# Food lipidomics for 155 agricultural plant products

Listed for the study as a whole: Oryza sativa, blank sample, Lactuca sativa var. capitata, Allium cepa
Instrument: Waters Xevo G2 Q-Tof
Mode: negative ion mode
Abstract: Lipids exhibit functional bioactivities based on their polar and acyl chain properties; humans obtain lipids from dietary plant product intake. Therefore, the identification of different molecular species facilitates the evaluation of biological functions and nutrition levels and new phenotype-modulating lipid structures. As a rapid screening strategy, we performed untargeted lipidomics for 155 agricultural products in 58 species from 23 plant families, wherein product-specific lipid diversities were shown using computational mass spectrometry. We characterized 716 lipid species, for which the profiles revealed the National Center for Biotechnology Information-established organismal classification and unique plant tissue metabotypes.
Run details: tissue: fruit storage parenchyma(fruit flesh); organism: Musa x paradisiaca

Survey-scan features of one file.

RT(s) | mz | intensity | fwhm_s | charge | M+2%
399 | 133.0445 | 2.0e2 | 2 | - | -
399 | 697.4809 | 5.9e2 | 6 | - | -
399 | 673.4797 | 4.4e2 | 2 | - | -
400 | 137.0098 | 2.1e2 | 1 | - | -
400 | 219.8506 | 3.6e2 | 2 | - | -
400 | 889.7123 | 3.2e2 | 3 | - | -
400 | 699.5079 | 2.2e2 | 2 | - | -
400 | 200.8577 | 2.5e2 | 1 | - | -
401 | 182.8377 | 2.5e2 | 2 | - | -
401 | 148.0485 | 2.5e2 | 2 | - | -
401 | 696.4683 | 2.8e2 | 7 | - | -
401 | 982.7742 | 2.3e2 | 3 | - | -
402 | 101.9350 | 4.6e2 | 1 | - | -
402 | 130.0417 | 2.5e2 | 1 | - | -
402 | 843.6741 | 2.3e2 | 2 | - | -
402 | 324.7094 | 2.3e2 | 2 | - | -
403 | 136.0510 | 2.6e2 | 3 | - | -
403 | 880.6682 | 6.2e2 | 1 | - | -
403 | 939.6452 | 2.1e2 | 2 | - | -
403 | 219.8459 | 5.6e2 | 6 | - | -
403 | 1129.7909 | 4.8e2 | 4 | 1 | -
403 | 162.8936 | 2.1e2 | 2 | - | -
403 | 159.9802 | 3.4e2 | 2 | - | -
404 | 673.4727 | 5.7e2 | 2 | - | -
404 | 160.8884 | 2.3e2 | 2 | - | -
404 | 669.4488 | 7.1e2 | 3 | - | -
404 | 1445.9527 | 6.9e2 | 2 | 1 | 55
404 | 320.7165 | 5.5e2 | 3 | - | -
404 | 106.0469 | 1.9e2 | 2 | - | -
404 | 167.8763 | 5.9e2 | 2 | - | -
404 | 221.8438 | 3.9e2 | 2 | - | -
404 | 182.8358 | 2.9e2 | 2 | - | -
405 | 936.6570 | 2.2e2 | 2 | - | -
405 | 299.2057 | 3.8e2 | 4 | - | -
405 | 882.6831 | 3.1e2 | 4 | - | -
405 | 324.7175 | 2.7e2 | 1 | - | -
405 | 199.8051 | 4.8e2 | 2 | - | -
405 | 134.8943 | 2.7e2 | 4 | - | -
405 | 968.6081 | 2.5e2 | 4 | - | -
406 | 954.6719 | 4.9e2 | 2 | - | -
406 | 322.7185 | 4.3e2 | 3 | - | -
406 | 1445.9398 | 6.3e2 | 7 | - | -
406 | 106.0423 | 4.7e2 | 3 | - | -
406 | 130.0407 | 3.6e2 | 2 | - | -
406 | 123.0589 | 2.7e2 | 4 | - | -
406 | 881.6820 | 5.6e2 | 5 | - | -
406 | 199.8088 | 4.4e2 | 3 | - | -
406 | 673.4859 | 3.9e2 | 3 | - | -
407 | 107.0252 | 5.0e2 | 1 | - | -
407 | 299.2019 | 4.9e2 | 1 | - | -
407 | 182.8395 | 3.0e2 | 2 | - | -
407 | 1033.7821 | 3.6e2 | 4 | - | -
407 | 159.9746 | 1.9e2 | 2 | - | -
408 | 200.8575 | 3.1e2 | 2 | - | -
408 | 953.6551 | 2.3e2 | 1 | - | -
408 | 322.7119 | 6.1e2 | 6 | - | -
408 | 324.7127 | 4.7e2 | 2 | - | -
408 | 162.8396 | 2.3e2 | 3 | - | -
408 | 134.0321 | 6.4e2 | 2 | - | -
408 | 936.6607 | 2.8e2 | 2 | - | -
409 | 320.7175 | 4.3e2 | 2 | - | -
409 | 257.8189 | 2.0e2 | 2 | - | -
409 | 121.0419 | 2.6e2 | 5 | - | -
409 | 699.4903 | 3.1e2 | 4 | - | -
409 | 871.6736 | 2.7e2 | 2 | - | -
409 | 123.0566 | 2.3e2 | 4 | - | -
409 | 695.4664 | 5.9e2 | 1 | - | -
409 | 932.6630 | 3.4e2 | 2 | - | -
409 | 146.9670 | 2.6e2 | 2 | - | -
410 | 1034.7935 | 4.1e2 | 2 | - | -
410 | 771.6756 | 3.9e2 | 2 | - | -
410 | 967.6421 | 2.8e2 | 3 | - | -
410 | 219.8463 | 5.3e2 | 3 | - | -
410 | 199.8042 | 4.6e2 | 2 | - | -
410 | 1036.7865 | 2.4e2 | 2 | - | -
410 | 221.8408 | 4.2e2 | 3 | - | -
410 | 107.0269 | 2.9e2 | 3 | - | -
411 | 734.4575 | 2.9e2 | 2 | - | -
411 | 195.8120 | 5.0e2 | 5 | - | -
411 | 744.6551 | 3.3e2 | 3 | - | -
411 | 146.0322 | 2.5e2 | 1 | - | -
411 | 1445.9709 | 2.3e2 | 2 | - | -
412 | 673.4827 | 4.4e2 | 3 | - | -
412 | 106.0425 | 2.8e2 | 3 | - | -
412 | 221.8469 | 6.3e2 | 1 | - | -
412 | 1447.9739 | 2.2e2 | 3 | - | -
412 | 136.0515 | 2.2e2 | 4 | - | -
412 | 697.4931 | 5.9e2 | 2 | - | -
412 | 430.6270 | 2.2e2 | 2 | - | -
413 | 144.8832 | 6.4e2 | 2 | - | -
413 | 146.8846 | 2.0e2 | 1 | - | -
413 | 322.7176 | 6.2e2 | 4 | - | -
413 | 672.4732 | 5.9e2 | 1 | - | -
413 | 109.0371 | 4.3e2 | 1 | - | -
413 | 698.4785 | 2.5e2 | 4 | - | -
413 | 162.8946 | 2.0e2 | 4 | - | -
414 | 673.4745 | 5.5e2 | 8 | - | -
414 | 869.6782 | 4.0e2 | 4 | - | -
414 | 695.4601 | 6.9e2 | 2 | - | -
414 | 134.8928 | 2.4e2 | 5 | - | -
